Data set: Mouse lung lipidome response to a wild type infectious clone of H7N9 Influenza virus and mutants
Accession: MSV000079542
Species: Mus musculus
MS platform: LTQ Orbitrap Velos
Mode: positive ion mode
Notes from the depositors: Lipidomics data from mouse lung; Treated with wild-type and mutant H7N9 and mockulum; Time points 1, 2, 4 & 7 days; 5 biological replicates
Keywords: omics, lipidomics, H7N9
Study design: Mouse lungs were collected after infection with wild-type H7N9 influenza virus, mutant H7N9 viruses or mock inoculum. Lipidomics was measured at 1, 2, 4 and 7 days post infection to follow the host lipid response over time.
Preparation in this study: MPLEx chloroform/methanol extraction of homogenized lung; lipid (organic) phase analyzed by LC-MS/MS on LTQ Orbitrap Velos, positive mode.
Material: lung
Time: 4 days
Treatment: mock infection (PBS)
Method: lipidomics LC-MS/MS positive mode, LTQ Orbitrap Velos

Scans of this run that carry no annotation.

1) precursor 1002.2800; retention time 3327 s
268.0327 21
269.0338 73
281.2682 139
282.1172 30
283.0497 67
285.1985 21
299.3182 37
301.1268 20
341.0753 29
342.0195 47
355.1749 224
357.0122 126
358.2756 36
371.1836 32
372.1115 42
373.2527 47
416.1049 22
419.1005 23
429.1359 126
430.1923 78
431.2104 375
432.1848 148
433.1726 61
445.4233 52
446.3470 23
447.2659 55
503.1806 53
505.1877 179
507.1810 92
519.1377 45
521.1885 40
596.4010 25
655.2993 102
951.2657 29
966.2274 408
967.2971 999

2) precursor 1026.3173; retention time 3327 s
221.1326 23
223.1262 39
250.9951 25
266.9486 91
280.9638 533
281.7389 29
325.0526 76
341.0560 343
355.0947 725
371.0737 346
415.0990 33
429.0822 999
445.0760 351
501.3330 36
502.4627 61
503.1961 722
503.8889 27
519.1256 112
576.3039 21
577.2343 51
593.2996 28
667.2490 29
724.5742 27
725.2755 43
787.5066 25
947.3086 47
954.9670 31
962.0364 49
963.2922 577
1008.0985 45

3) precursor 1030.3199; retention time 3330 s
252.1131 347
268.9853 180
281.1037 434
283.0398 222
297.1750 116
341.0116 256
342.0610 120
343.1487 206
355.0729 495
356.1617 328
357.1276 653
358.1789 209
371.2135 415
372.1841 351
373.0787 413
374.3197 152
419.2753 149
429.2427 431
430.0620 637
431.2101 692
432.2633 279
433.2273 296
446.4268 263
447.3022 320
448.2402 183
449.1956 146
503.0803 303
504.3470 339
505.1398 656
506.1883 229
507.3184 677
521.2828 139
950.9355 226
956.8125 181
965.9037 163
967.0918 999

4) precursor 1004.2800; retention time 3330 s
252.0647 6
269.0180 7
271.0983 5
281.0420 6
283.0591 10
343.0886 13
344.0490 7
345.0085 15
355.1963 11
356.1227 12
357.2506 9
358.9094 6
373.0763 7
430.0822 13
431.1997 27
432.0643 29
433.1594 11
434.1455 16
446.8631 5
505.2125 26
506.1512 8
507.1241 26
655.3569 7
915.7983 6
953.2958 6
966.9730 8
969.1337 185
1004.2797 999

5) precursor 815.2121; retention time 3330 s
120.9661 274
124.9999 23
145.9975 28
146.9814 29
164.0081 460
184.0731 876
185.0767 105
186.0773 42
443.2513 36
487.2234 60
631.4929 31
651.5337 270
652.5370 130
673.5162 999
674.5204 504
691.5323 29
771.4938 96
772.4971 50

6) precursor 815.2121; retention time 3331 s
184.0230 173
355.1111 21
629.5676 194
630.5640 237
673.5487 728
674.5695 374
691.5568 73
692.5857 44
755.5426 106
756.5524 52
771.5018 999
772.5294 501
796.7924 32
797.7957 26

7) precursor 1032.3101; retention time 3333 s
268.0059 166
270.9806 299
282.0929 200
283.1292 201
284.0758 174
328.2800 153
343.0729 177
344.1028 117
346.0813 127
355.1313 490
356.2734 431
357.1538 359
358.1090 557
359.2148 170
372.1338 209
375.1589 288
398.9821 129
429.1525 400
430.1779 175
431.2886 893
432.1904 245
433.2800 269
434.1895 402
446.8915 369
449.1285 240
504.9657 276
506.1801 266
507.2487 403
508.3439 127
509.2267 335
525.2375 167
597.3472 136
729.3615 210
969.3572 999
1013.8560 275
1015.1154 178

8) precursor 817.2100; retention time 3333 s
183.9747 405
184.9822 57
355.2418 25
478.4043 76
479.4056 34
504.3044 31
505.1128 22
506.1794 34
561.5640 33
579.1312 27
580.1715 47
631.6381 154
632.6893 263
633.7327 21
634.5901 48
652.3719 26
674.6969 51
675.6340 702
676.5983 292
693.0852 32
693.7401 99
694.8894 25
712.1616 33
757.5444 812
758.5906 488
772.4507 38
773.5674 999
774.5780 365
782.3785 53
798.8075 117
799.7937 94

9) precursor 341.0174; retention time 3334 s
91.0576 42
324.9872 999
341.0183 694

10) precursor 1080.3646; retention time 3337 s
276.1816 670
281.8857 457
306.2169 661
311.3341 283
355.4053 169
371.0905 189
431.2937 999
443.3511 457
478.9829 343
492.5800 253
509.9334 184
554.2926 251
570.4826 194
634.4530 568
765.8441 379
798.7863 352
822.6576 356
824.4279 377
907.3037 517
915.3201 386
952.1376 542
962.5193 230
967.4978 671
974.3522 297
987.6903 679
1006.1880 839
1008.4054 629
1020.7252 722
1022.0287 785
1035.7407 478
1036.6824 518
1048.8973 449
1052.7406 385
1061.7791 312
1062.6821 448
1063.7397 506

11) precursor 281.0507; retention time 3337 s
225.0432 7
229.0016 5
248.9884 11
251.0025 6
254.9631 10
265.0203 264
266.9996 80
281.0517 999

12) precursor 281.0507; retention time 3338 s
97.1167 24
109.1034 22
123.0643 35
139.0891 33
147.0499 23
151.0572 39
155.1702 25
166.1748 46
167.1455 29
177.1610 45
179.0087 37
181.8405 37
183.1897 31
196.2327 32
197.1952 32
203.1293 25
221.1265 150
223.0909 93
224.1223 32
226.2768 29
235.1482 212
237.1779 88
239.0640 41
245.2524 185
253.1954 30
253.9276 36
255.9272 40
263.2549 999
265.0449 72
267.1531 28

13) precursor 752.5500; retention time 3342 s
107.0861 31
119.0869 34
122.1046 34
184.0730 999
185.0769 169
186.0780 85
242.1774 33
266.2801 50
362.2740 38
387.2925 65
388.1278 33
388.2934 117
389.2957 132
412.8215 32
475.4906 32
494.4980 31
514.5369 37
518.0319 37
551.0206 33
590.0392 30
606.4648 37
611.5350 45

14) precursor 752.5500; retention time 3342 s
184.0132 25
362.3646 27
363.3402 26
364.2534 165
365.2610 233
366.2556 121
387.2655 52
388.2842 128
389.2870 74
390.2528 92
391.2755 95
392.2894 72
416.2611 25
611.5695 999
612.4094 21
734.5876 165

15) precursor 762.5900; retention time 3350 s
184.0154 999
184.9950 291
186.0059 106

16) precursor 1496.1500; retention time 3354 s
734.6296 619
735.6581 947
736.6420 512
748.7126 63
749.7346 170
750.8278 63
760.6525 641
761.6475 999
762.6410 603
774.7258 64
775.6888 182
776.6365 118
821.6980 23
917.8864 38
918.7849 46
919.6913 44
943.6321 38
944.7584 59
1437.2177 148

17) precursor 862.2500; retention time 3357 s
183.9869 999
185.0087 108
207.0266 38
222.8851 48
250.9152 33
266.8736 96
281.0249 107
324.9496 34
341.0425 342
355.1331 476
371.0703 685
371.8041 33
429.0757 436
430.2554 35
445.0961 696
447.0732 54
503.2283 82
519.1932 135
547.3810 37
549.5887 47
564.1817 30
588.3342 34
595.8046 42
655.0322 80
655.6882 58
676.7947 41
677.6771 81
678.4612 30
719.7189 34
760.6305 38
763.4650 33
775.6252 49
802.7072 52
803.5807 54
843.8136 108
844.7137 86

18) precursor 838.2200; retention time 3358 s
184.0222 999
185.0188 162
266.9406 117
269.0160 109
280.9997 129
282.9976 125
341.0103 177
342.0634 116
342.9868 299
344.0302 101
345.0025 83
355.0153 221
356.0776 164
357.0222 461
358.0283 129
359.0402 120
371.0437 315
372.0761 280
373.0709 589
374.0876 283
375.0295 155
428.9988 175
430.0887 232
431.1085 510
432.0618 282
433.0967 239
445.1126 200
446.1134 274
447.0791 703
448.1290 421
449.0910 422
521.1272 118
522.1558 102
523.1622 112
652.6923 415
653.5928 564

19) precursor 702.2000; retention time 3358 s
237.0793 999
238.0798 268
239.0759 329
311.0985 36
313.0961 22

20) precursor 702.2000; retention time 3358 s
207.0032 64
208.0567 27
209.0403 29
237.0511 999
238.0666 332
239.0663 454
311.0742 132
312.1051 62
313.0990 107
355.0758 37
356.1297 30
357.0779 46
385.1205 26
386.1987 20
387.1220 70
389.0715 25
429.2584 20
431.1420 42
561.6392 25
684.6777 23
685.3233 25

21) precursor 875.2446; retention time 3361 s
184.0143 506
222.0839 94
292.1897 999
293.2785 168
479.3376 156
505.3960 189
506.3929 82
524.4984 77
578.0972 90
590.3287 95
591.3295 87
593.5623 70
601.8190 140
602.5340 70
607.8345 97
617.8381 75
618.5735 107
622.5198 73
689.7191 266
690.7489 132
691.5585 100
692.8062 116
706.9131 74
746.5248 137
772.6793 91
786.2715 161
811.6613 76
814.5969 304
815.6686 760
816.6278 473
817.5769 75
832.7258 105
838.6761 118
840.6637 97
856.8591 331
857.7191 729

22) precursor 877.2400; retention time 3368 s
208.0833 108
300.0259 719
315.0948 115
430.5275 104
477.6695 164
478.4903 454
479.5117 111
504.4396 999
505.4568 700
528.3475 178
534.3057 321
551.9188 157
560.4154 650
577.5648 321
623.7915 143
638.0286 309
640.3523 110
692.7208 137
712.3870 182
716.6559 104
730.7135 133
733.5508 136
741.1193 129
747.7207 106
760.6390 438
772.9034 150
774.5668 373
780.2889 146
786.5474 108
796.5701 167
814.7185 120
816.7361 477
817.7767 233
820.8354 152
858.7559 332
859.8188 572

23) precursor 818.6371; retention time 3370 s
184.0155 204
185.0049 28
281.1035 37
355.0719 43
356.0520 68
371.0696 32
372.0730 45
429.0627 57
430.1548 47
445.1438 45
446.1561 58
503.1623 29
504.1148 63
519.2405 29
520.1332 41
634.6313 151
677.7870 47
678.6248 413
742.2373 102
748.7040 45
760.5861 115
761.6312 999
762.4348 46
783.7542 23
801.5842 117
802.5448 27

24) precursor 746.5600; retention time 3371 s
184.0431 257
577.5881 53
603.6138 96
604.6194 147
605.6082 999
606.4111 28
703.5300 90
728.6355 26

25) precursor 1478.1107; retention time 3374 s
496.5103 29
662.4072 31
667.4894 103
692.7632 51
693.5125 42
699.6780 32
700.8306 35
706.5355 42
717.6671 83
718.6018 480
720.2786 52
732.7146 108
733.7722 35
734.6860 315
736.5638 29
743.7548 90
744.6183 999
746.4889 45
748.6746 102
749.7035 49
760.6273 612
761.6685 68
762.8203 106
774.6832 176
810.6685 32
851.4711 37
874.7676 50
901.9327 44
915.7958 49
917.6727 73
925.6831 58
927.6322 64
943.7782 110
1419.0465 183
1460.4890 32
1461.3239 49

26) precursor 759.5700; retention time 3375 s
183.9964 999
184.9622 140
280.9894 37
281.9728 31
429.1398 25
430.1846 33
503.0955 43
504.0988 71
576.4830 20
699.5023 61
700.5018 263
741.6802 43

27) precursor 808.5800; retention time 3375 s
184.0117 105
625.5837 177
749.5303 999
750.5701 26

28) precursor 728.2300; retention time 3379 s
128.1716 49
146.9817 254
155.1285 49
184.0732 999
221.0471 41
237.9079 44
391.7994 57
436.1778 50
545.4553 95
567.8359 48
622.4192 55

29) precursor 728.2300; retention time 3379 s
183.9949 54
236.9890 39
363.2778 134
364.3041 709
365.2751 621
366.2690 109
388.2859 49
389.3828 38
390.2815 68
391.3026 55
392.2401 26
545.5669 28
577.2155 51
586.6150 109
587.6205 999
629.5806 40
630.6240 20
651.2697 70
668.6453 56
669.5099 192
709.6011 258
710.7035 122

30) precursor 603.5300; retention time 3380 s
133.0443 68
135.0592 167
137.0521 85
147.0969 61
149.0936 149
151.1774 70
153.1910 46
161.0586 107
163.0829 150
165.0244 60
175.1770 122
177.0775 125
179.1544 51
189.1163 110
191.1760 62
193.1131 67
203.2093 50
235.1533 58
245.1768 238
247.2177 120
249.1483 143
263.1985 878
265.1988 725
265.8704 68
267.2052 478
301.2290 96
319.2259 999
321.2663 162
323.3517 53
325.2754 46
341.3492 75
347.3758 58
511.5591 52
529.5627 426
547.5952 187
585.5371 147

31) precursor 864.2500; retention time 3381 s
184.0112 653
185.1195 128
207.0609 64
267.0612 161
268.0892 120
269.0393 70
281.0695 119
341.1110 126
355.1801 999
356.1060 85
357.1563 185
371.1514 555
372.2595 130
373.2626 263
429.1833 444
430.1240 128
431.0341 200
445.2404 576
446.1519 75
447.1331 350
503.1368 274
517.1467 107
519.2752 82
577.2103 252
580.3182 85
653.0582 91
655.2661 70
678.7340 90
688.7139 67
782.6923 300
804.5747 78
805.5648 94
814.5505 94
815.3293 615
829.2974 265
846.6127 95

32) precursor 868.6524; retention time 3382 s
184.2333 39
267.2610 25
300.0815 21
374.2703 29
375.2641 24
389.2596 47
401.2679 25
431.0862 28
447.2090 23
497.3001 44
506.3628 25
530.2398 21
580.1104 30
612.6774 24
649.6490 21
655.6102 24
683.6433 575
684.4647 59
685.7937 23
701.4424 27
727.6364 21
750.4508 21
785.0381 30
786.7172 27
790.9502 48
792.5533 21
794.4104 34
797.8495 41
808.6045 42
809.6458 152
810.7504 999
811.6432 46
819.3398 106
832.9781 34
834.6818 36
850.7216 236

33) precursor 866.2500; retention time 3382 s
173.1700 43
184.0732 999
185.0771 166
211.2627 50
226.0225 40
262.0512 62
264.2374 47
283.0869 43
283.2604 113
287.0402 49
288.1165 41
312.2741 47
408.0683 47
546.5380 52
603.5737 44
856.1111 48

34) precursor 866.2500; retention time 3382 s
184.0977 141
223.0215 94
266.9796 98
283.1595 216
341.0719 148
343.0699 155
355.0533 598
356.0728 316
357.0209 559
371.1566 248
372.0931 163
373.1577 301
429.0894 225
430.2247 236
431.1725 259
445.2749 142
446.1161 118
447.1016 270
449.1518 111
503.2007 144
504.2158 98
505.1326 144
578.1224 128
579.2000 169
681.6752 291
725.6272 107
783.6350 260
784.6913 126
805.7177 96
806.6731 241
807.6681 236
816.4644 149
817.1880 999
831.2811 542
847.9601 142
848.6481 199

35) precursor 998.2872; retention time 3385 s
249.8758 29
281.1826 55
282.0327 52
325.0204 59
342.1397 30
355.1681 166
356.1158 27
372.1637 87
415.2137 36
429.1482 278
430.0697 209
440.0988 43
445.2286 25
503.1247 84
504.1417 100
520.2842 64
531.5004 33
552.5255 40
564.4083 37
650.7640 47
740.4615 25
767.6663 28
782.7958 35
803.2037 31
828.1676 26
836.9128 33
870.7716 83
897.8992 25
936.2885 58
940.3054 26
953.9958 28
963.1071 118
964.3342 999
980.9055 57
981.9073 121
983.4115 39

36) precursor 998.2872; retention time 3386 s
249.0854 72
281.1133 154
341.0660 54
355.1259 336
371.1187 73
429.1965 404
445.2921 207
503.1372 243
581.2908 55
654.2983 69
723.5469 55
748.5870 55
756.4501 51
757.5754 52
778.5828 53
787.3303 80
790.9960 53
799.2284 42
807.9397 121
815.6699 95
857.7612 49
878.5137 48
882.6719 73
918.4714 41
921.4895 58
924.8104 105
935.6278 89
938.7179 60
939.6593 101
940.7855 70
954.6156 98
961.2311 54
963.1085 999
980.3700 851
981.0741 86
981.7347 54

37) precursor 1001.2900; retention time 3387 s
266.9230 251
281.2060 305
341.7274 433
355.1958 394
356.2773 602
357.2433 353
358.1055 307
372.0846 225
373.1766 221
415.8818 177
419.3925 229
429.1428 504
431.1962 373
439.2977 202
446.2701 226
447.1691 187
503.3974 305
504.3944 573
505.4460 198
512.4398 234
524.4651 272
640.4213 249
647.8635 224
744.3013 188
760.7159 250
788.8025 209
813.8951 245
826.9645 265
842.8669 273
916.5183 243
950.0621 322
953.9908 174
956.7321 196
966.3574 999
982.7745 700
983.9384 771

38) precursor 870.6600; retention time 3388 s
183.9945 317
288.1703 59
305.7684 55
504.5677 64
563.1491 45
564.3348 68
586.2953 111
588.3602 59
613.7682 55
614.4973 68
629.4945 99
658.6404 45
683.7455 105
685.0215 208
685.6622 999
687.6028 72
703.5482 52
728.6824 54
729.6869 961
742.6849 46
756.7985 39
765.3373 40
773.0221 55
788.5596 141
807.7173 65
808.6907 44
809.8884 93
810.5686 185
811.6812 557
812.6382 330
814.6552 44
832.7284 82
833.7437 45
834.7886 68
852.5983 501
853.5552 98

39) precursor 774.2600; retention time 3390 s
184.0196 130
355.0676 42
371.1087 61
385.2580 81
386.2365 76
390.2838 271
429.0637 29
445.1230 61
491.2921 27
509.3042 41
632.5966 24
633.6033 145
649.5739 295
650.5800 178
651.5658 85
714.5363 50
715.5973 23
730.5784 60
731.5491 999
732.4861 23
756.6262 51

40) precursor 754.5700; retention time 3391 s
95.0856 37
100.0673 24
104.1069 27
121.1015 54
146.9818 841
147.8513 22
161.9638 24
164.0079 44
184.0733 401
266.2855 48
267.2878 82
364.2623 120
365.2656 112
366.2689 58
389.3050 417
390.3086 779
391.3118 602
405.9011 21
430.9583 32
439.2191 38
478.3209 30
549.4861 397
570.5269 29
571.4694 999
574.1671 25
591.5279 35
613.5100 76
695.4506 470
695.5544 114
696.6935 33
711.4931 35
736.5590 48
